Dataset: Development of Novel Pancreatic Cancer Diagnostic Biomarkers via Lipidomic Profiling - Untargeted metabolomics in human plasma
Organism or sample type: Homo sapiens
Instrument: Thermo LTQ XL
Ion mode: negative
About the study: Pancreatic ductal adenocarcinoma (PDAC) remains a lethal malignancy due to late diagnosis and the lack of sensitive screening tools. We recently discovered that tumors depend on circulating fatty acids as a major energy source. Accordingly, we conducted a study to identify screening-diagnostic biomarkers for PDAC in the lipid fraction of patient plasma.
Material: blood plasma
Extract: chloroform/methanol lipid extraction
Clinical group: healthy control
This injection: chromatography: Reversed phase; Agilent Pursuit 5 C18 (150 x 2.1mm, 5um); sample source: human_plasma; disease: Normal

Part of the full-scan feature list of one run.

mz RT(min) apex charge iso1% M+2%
296.9 1.27 2.6e5 - - -
238.9 1.28 5.2e5 - - -
113.0 1.30 3.0e6 - - -
89.0 1.31 4.4e5 - - -
181.0 1.34 5.2e5 - - -
157.0 1.34 5.0e5 - - -
249.0 1.34 4.1e5 - - -
147.0 1.39 4.7e5 - - -
269.0 1.39 3.4e5 - - -
420.2 1.39 1.9e5 - - -
167.0 1.42 1.9e5 - - -
210.8 1.43 2.4e5 - - -
208.8 1.43 1.7e5 - - -
270.8 1.43 1.7e5 - - -
266.8 1.43 1.6e5 - - -
152.9 1.44 3.7e5 - - -
284.8 1.44 1.3e5 - - -
150.9 1.45 3.8e5 - - -
108.9 1.46 1.3e5 - - -
129.1 1.48 2.2e5 - - -
164.8 1.52 3.2e5 - - -
160.8 1.53 1.1e6 - - -
162.8 1.53 1.0e6 - - -
197.8 1.54 5.5e5 - - -
195.8 1.54 4.4e5 - - -
199.8 1.54 2.6e5 - - -
138.0 1.60 1.2e5 - - -
255.8 1.73 1.6e5 - - -
257.8 1.73 1.5e5 - - -
219.8 1.74 1.2e5 - - -
91.0 1.82 5.9e5 - - -
412.2 1.84 9.7e5 - - -
411.2 1.84 6.7e5 - - -
420.2 1.89 3.8e6 1 24 3
410.2 1.89 3.1e6 - - -
374.2 1.89 5.5e5 1 20 -
413.2 1.89 1.9e5 - - -
164.9 1.98 1.8e5 - - -
233.9 2.05 9.1e4 - - -
154.9 2.07 1.1e5 - - -
219.8 2.17 1.8e5 - - -
255.8 2.18 2.0e5 - - -
221.8 2.18 1.1e5 - - -
257.8 2.19 1.9e5 - - -
293.2 2.23 1.0e6 1 18 -
329.2 2.23 2.8e5 - - -
351.1 2.23 1.2e5 - - -
191.1 2.24 4.7e5 - - -
91.0 2.30 7.7e5 - - -
105.0 2.30 2.1e5 - - -
213.0 2.30 1.6e5 - - -
154.9 2.30 8.6e4 - - -
166.9 2.40 4.3e4 - - -
160.9 2.42 8.0e4 - - -
344.0 2.42 6.1e4 - - -
91.0 2.51 6.6e5 - - -
141.0 2.51 8.6e4 - - -
232.9 2.51 7.6e4 - - -
228.9 2.59 8.0e4 - - -
119.9 2.59 5.2e4 - - -
169.0 2.59 6.6e4 - - -
306.9 2.59 4.4e4 - - -
175.0 2.77 2.3e5 - - -
170.9 2.77 1.5e5 - - -
242.9 2.77 9.8e4 - - -
265.1 2.82 1.0e5 - - -
297.2 2.87 5.5e4 - - -
233.2 2.88 2.0e5 - - -
253.1 2.88 8.1e4 - - -
238.9 2.93 1.4e5 - - -
306.9 2.94 6.2e4 - - -
277.1 2.97 5.3e4 - - -
215.2 3.00 7.8e4 - - -
321.2 3.10 1.0e5 - - -
311.2 3.11 2.2e5 - - -
239.1 3.11 1.8e5 - - -
173.1 3.21 7.0e4 - - -
391.3 3.27 7.3e6 1 26 3
427.3 3.27 1.4e6 1 24 30
459.3 3.27 5.2e5 1 24 -
449.3 3.27 2.7e5 - - -
454.3 3.27 1.1e5 - - -
451.2 3.27 7.7e4 - - -
91.0 3.28 3.2e5 - - -
325.2 3.37 3.1e5 - - -
295.2 3.37 8.8e4 - - -
241.2 3.38 1.2e5 - - -
293.2 3.38 8.4e4 - - -
164.9 3.38 4.8e4 - - -
250.1 3.42 1.3e6 1 15 -
113.0 3.48 1.2e6 - - -
181.0 3.48 3.5e5 - - -
249.0 3.48 2.6e5 - - -
238.9 3.48 1.3e5 - - -
170.9 3.48 1.2e5 - - -
242.9 3.48 1.0e5 - - -
105.0 3.48 1.0e5 - - -
343.2 3.48 9.6e4 - - -
159.0 3.48 7.1e4 - - -
169.0 3.48 6.7e4 - - -
323.2 3.50 6.1e5 - - -
313.1 3.50 2.4e5 - - -
315.1 3.50 9.2e4 - - -
277.2 3.51 1.5e5 - - -
267.2 3.53 5.5e4 - - -
339.2 3.56 4.4e5 1 18 -
297.2 3.56 1.5e5 - - -
316.9 3.56 9.0e4 - - -
243.2 3.66 1.0e5 - - -
187.1 3.66 4.1e4 - - -
130.0 3.66 4.0e4 - - -
257.2 3.67 7.4e4 - - -
512.3 3.71 3.1e5 1 24 -
586.3 3.71 7.7e4 - - -
319.2 3.75 2.2e5 - - -
562.3 3.75 6.5e4 - - -
473.3 3.82 1.3e6 1 31 5
606.3 3.82 6.5e4 - - -
538.3 3.83 7.7e5 1 26 -
378.2 3.83 1.1e5 - - -
528.3 3.83 8.1e4 - - -
269.2 3.83 8.0e4 - - -
297.2 3.85 7.0e4 - - -
249.1 3.93 1.6e5 - - -
299.3 3.93 1.1e5 - - -
173.1 3.93 8.7e4 - - -
187.1 3.94 4.5e4 - - -
612.3 3.95 1.8e5 1 33 -
588.3 3.96 3.4e5 1 29 -
524.3 3.96 3.1e5 1 28 -
526.3 3.96 1.2e5 - - -
285.2 3.96 8.1e4 - - -
500.3 3.99 2.2e5 - - -
295.2 4.00 9.8e4 - - -
564.3 4.01 1.6e6 1 31 5
554.3 4.01 8.5e4 - - -
476.3 4.01 3.9e5 1 27 -
632.3 4.01 5.8e4 - - -
346.2 4.05 7.3e4 - - -
379.2 4.08 3.6e5 - - -
333.2 4.09 1.0e5 - - -
369.2 4.09 5.1e4 - - -
103.0 4.12 5.6e4 - - -
257.2 4.12 5.5e4 - - -
249.0 4.13 7.1e4 - - -
187.1 4.13 4.0e4 - - -
566.3 4.16 1.5e5 - - -
590.3 4.16 1.5e5 - - -
608.3 4.16 9.6e4 - - -
271.2 4.16 8.5e4 - - -
530.3 4.17 1.2e5 - - -
540.3 4.21 3.6e6 1 27 5
480.3 4.21 4.6e4 - - -
103.0 4.21 3.3e4 - - -
452.3 4.24 2.2e5 1 21 -
339.2 4.27 1.0e6 1 26 -
566.3 4.30 1.6e6 1 29 5
297.2 4.30 1.8e5 - - -
556.3 4.30 7.9e4 - - -
478.3 4.31 1.3e5 - - -
634.3 4.31 7.4e4 - - -
301.2 4.34 2.3e5 - - -
187.1 4.34 4.1e4 - - -
271.2 4.36 8.5e5 1 16 -
277.2 4.38 1.2e5 - - -
524.3 4.41 1.3e5 - - -
436.3 4.41 1.1e5 - - -
238.9 4.41 4.3e4 - - -
169.0 4.42 3.6e4 - - -
465.3 4.43 9.3e4 - - -
187.1 4.44 3.9e4 - - -
554.3 4.45 1.4e5 - - -
297.2 4.46 8.7e4 - - -
360.3 4.47 8.0e4 - - -
113.0 4.49 1.1e6 - - -
181.0 4.49 2.5e5 - - -
249.0 4.49 2.3e5 - - -
253.2 4.49 1.1e5 - - -
103.0 4.49 1.1e5 - - -
316.9 4.49 1.0e5 - - -
175.0 4.49 5.5e4 - - -
479.4 4.52 1.2e5 - - -
735.6 4.52 6.7e4 - - -
327.2 4.53 2.5e6 1 24 -
363.2 4.53 4.7e5 1 23 29
395.2 4.53 2.2e5 - - -
283.2 4.53 1.4e5 - - -
659.5 4.55 1.2e5 - - -
569.4 4.55 6.6e4 - - -
669.6 4.55 6.5e4 - - -
173.1 4.58 5.9e4 - - -
371.2 4.59 6.1e4 - - -
303.2 4.60 5.8e5 1 23 -
349.3 4.62 8.1e5 - - -
351.3 4.62 2.4e5 - - -
391.3 4.62 1.7e5 - - -
359.3 4.63 4.3e5 - - -
465.3 4.63 2.1e5 - - -
313.3 4.63 1.1e5 - - -
327.3 4.63 1.0e5 - - -
493.4 4.63 9.2e4 - - -
299.3 4.64 1.3e5 - - -
341.3 4.64 9.9e4 - - -
279.2 4.65 1.2e6 1 20 -
325.2 4.65 1.4e5 - - -
363.2 4.67 1.7e5 - - -
480.3 4.68 2.1e5 - - -
329.2 4.68 1.8e5 1 24 -
568.4 4.69 1.0e6 1 28 5
744.4 4.70 5.4e4 - - -
636.3 4.70 5.0e4 - - -
558.3 4.70 4.8e4 - - -
91.0 4.70 4.7e4 - - -
173.1 4.75 6.1e4 - - -
213.0 4.75 3.5e4 - - -
466.3 4.75 3.4e4 - - -
493.4 4.75 2.9e4 - - -
201.1 4.76 2.3e4 - - -
187.1 4.77 3.1e4 - - -
159.1 4.77 2.3e4 - - -
479.3 4.81 2.8e4 - - -
170.9 4.81 1.8e4 - - -
299.3 4.84 1.1e5 - - -
103.0 4.84 5.6e4 - - -
238.9 4.84 2.9e4 - - -
130.0 4.84 2.1e4 - - -
297.2 4.88 3.7e4 - - -
175.0 4.88 2.9e4 - - -
384.9 4.88 2.5e4 - - -
305.2 4.90 5.3e4 - - -
255.2 4.91 2.4e5 - - -
301.2 4.91 4.9e4 - - -
393.3 4.93 5.8e4 - - -
331.3 4.98 2.3e5 - - -
493.3 4.98 2.1e5 - - -
327.3 4.98 1.7e5 - - -
369.3 4.98 1.3e5 - - -
507.3 4.98 1.2e5 - - -
281.2 4.99 2.9e6 1 19 -
113.0 4.99 1.2e6 - - -
327.3 4.99 4.9e5 - - -
341.3 4.99 1.8e5 - - -
563.5 4.99 1.6e5 - - -
355.3 4.99 1.6e5 - - -
383.4 4.99 8.8e4 - - -
317.2 5.01 1.0e5 - - -
297.2 5.01 1.0e5 - - -
425.4 5.01 7.9e4 - - -
181.0 5.02 3.4e5 - - -
249.0 5.02 3.3e5 - - -
316.9 5.02 1.2e5 - - -
344.3 5.02 1.1e5 - - -
397.4 5.02 1.0e5 - - -
393.3 5.03 1.9e5 - - -
334.3 5.03 1.6e5 - - -
337.3 5.06 8.2e4 - - -
229.2 5.07 4.2e4 - - -
201.1 5.08 4.3e4 - - -
103.0 5.10 1.0e5 - - -
238.9 5.11 5.5e4 - - -
564.3 5.13 6.7e5 1 34 6
377.3 5.13 6.2e5 1 21 -
387.3 5.13 3.2e5 1 21 -
379.3 5.13 2.0e5 - - -
346.2 5.14 6.6e5 1 19 -
404.3 5.14 1.3e5 - - -
341.3 5.19 3.5e4 - - -
409.3 5.23 4.7e4 - - -
857.5 5.23 3.2e4 - - -
411.4 5.24 4.5e4 - - -
91.0 5.24 3.1e4 - - -
243.2 5.24 2.9e4 - - -
139.0 5.24 2.7e4 - - -
833.5 5.28 3.5e4 - - -
658.5 5.30 7.7e4 - - -
229.2 5.30 3.6e4 - - -
257.2 5.30 2.6e4 - - -
201.1 5.32 4.4e4 - - -
187.1 5.35 5.5e4 - - -
173.1 5.36 1.1e5 - - -
145.1 5.36 5.0e4 - - -
159.1 5.36 4.1e4 - - -
818.6 5.36 3.0e4 - - -
215.2 5.36 3.0e4 - - -
131.1 5.36 2.7e4 - - -
138.0 5.36 2.7e4 - - -
157.0 5.36 2.1e4 - - -
250.1 5.37 3.7e4 - - -
491.3 5.38 1.0e5 - - -
271.2 5.40 2.4e4 - - -
341.3 5.43 3.9e4 - - -
411.4 5.46 4.8e4 - - -
319.2 5.46 3.6e4 - - -
283.3 5.47 4.2e5 1 18 -
329.3 5.47 8.3e4 - - -
397.4 5.47 5.4e4 - - -
367.2 5.48 1.3e5 - - -
383.4 5.48 6.6e4 - - -
355.3 5.48 6.1e4 - - -
370.3 5.48 4.6e4 - - -
393.2 5.48 4.1e4 - - -
372.3 5.49 7.8e4 - - -
309.3 5.51 7.6e4 - - -
353.3 5.51 5.4e4 - - -
229.2 5.52 6.2e4 - - -
139.0 5.52 6.1e4 - - -
293.2 5.52 5.4e4 - - -
243.2 5.52 4.5e4 - - -
215.2 5.52 4.1e4 - - -
271.2 5.52 3.7e4 - - -
285.2 5.52 3.6e4 - - -
299.3 5.52 3.4e4 - - -
313.3 5.52 3.2e4 - - -
173.1 5.53 1.2e5 - - -
187.1 5.53 6.9e4 - - -
201.1 5.53 6.0e4 - - -
145.1 5.53 3.9e4 - - -
159.1 5.58 3.7e4 - - -
257.2 5.59 4.4e4 - - -
369.3 5.63 9.4e4 - - -
885.5 5.63 8.9e4 1 46 -
115.2 5.63 3.5e4 - - -
165.0 5.64 3.9e4 - - -
117.0 5.64 3.7e4 - - -
213.0 5.67 5.0e4 - - -
169.0 5.67 4.0e4 - - -
861.5 5.68 2.9e4 - - -
243.2 5.68 2.9e4 - - -
187.1 5.85 4.0e4 - - -
686.5 5.85 2.9e4 - - -
187.1 5.90 4.4e4 - - -
159.1 5.90 3.2e4 - - -
145.1 5.90 3.1e4 - - -
131.1 5.90 1.9e4 - - -
299.3 5.90 1.7e4 - - -
139.0 5.95 2.0e4 - - -
285.2 5.95 1.6e4 - - -
381.3 5.97 1.8e4 - - -
446.4 6.01 2.2e4 - - -
130.0 6.02 2.8e4 - - -
170.9 6.06 1.9e4 - - -
105.0 6.09 1.9e4 - - -
316.9 6.10 5.4e4 - - -
729.6 6.10 3.8e4 1 55 -
238.9 6.10 2.7e4 - - -
306.9 6.10 1.6e4 - - -
699.6 6.13 1.8e4 - - -
709.6 6.15 2.0e4 - - -
719.5 6.19 2.0e5 1 38 9
643.6 6.24 1.9e4 - - -
653.6 6.27 7.6e4 1 40 -
745.5 6.33 2.1e5 1 44 11
813.5 6.33 1.7e4 - - -
554.5 6.40 3.1e4 - - -
249.0 6.42 8.4e4 - - -
229.2 6.42 1.9e4 - - -
293.2 6.42 1.5e4 - - -
239.0 6.42 1.4e4 - - -
243.2 6.42 1.4e4 - - -
157.0 6.44 2.6e4 - - -
316.9 6.46 2.9e4 - - -
130.0 6.46 1.7e4 - - -
215.2 6.46 1.5e4 - - -
257.2 6.46 1.2e4 - - -
580.5 6.52 2.6e4 - - -
733.5 6.58 7.5e4 1 43 -
774.5 6.58 2.9e4 - - -
155.0 6.59 2.9e4 - - -
138.0 6.59 2.3e4 - - -
91.0 6.59 2.0e4 - - -
250.1 6.64 5.6e4 - - -
800.5 6.65 6.2e4 1 51 -
744.6 6.65 1.8e4 - - -
850.6 6.68 8.4e3 - - -
824.5 6.74 5.9e4 1 49 -
129.0 6.76 8.3e3 - - -
159.1 6.77 9.7e3 - - -
826.6 6.83 2.6e4 1 48 -
163.0 6.87 7.8e3 - - -
815.5 6.88 8.4e3 - - -
145.8 6.91 5.9e3 - - -
747.6 6.93 2.3e5 1 41 10
850.6 7.04 6.8e4 1 50 13
773.6 7.10 1.5e4 - - -
776.5 7.12 3.4e4 1 49 -
826.6 7.18 8.7e4 1 51 16
233.2 7.18 9.0e3 - - -
582.5 7.18 8.2e3 - - -
852.6 7.26 9.5e3 - - -
103.0 7.27 9.5e3 - - -
129.0 7.32 1.0e4 - - -
802.6 7.34 1.3e5 1 48 12
115.2 7.40 6.6e3 - - -
115.2 7.45 7.1e3 - - -
145.8 7.45 6.2e3 - - -
830.6 7.46 7.7e3 - - -
111.0 7.46 7.1e3 - - -
187.1 7.53 8.0e3 - - -
163.0 7.53 6.1e3 - - -
810.6 7.54 9.5e3 - - -
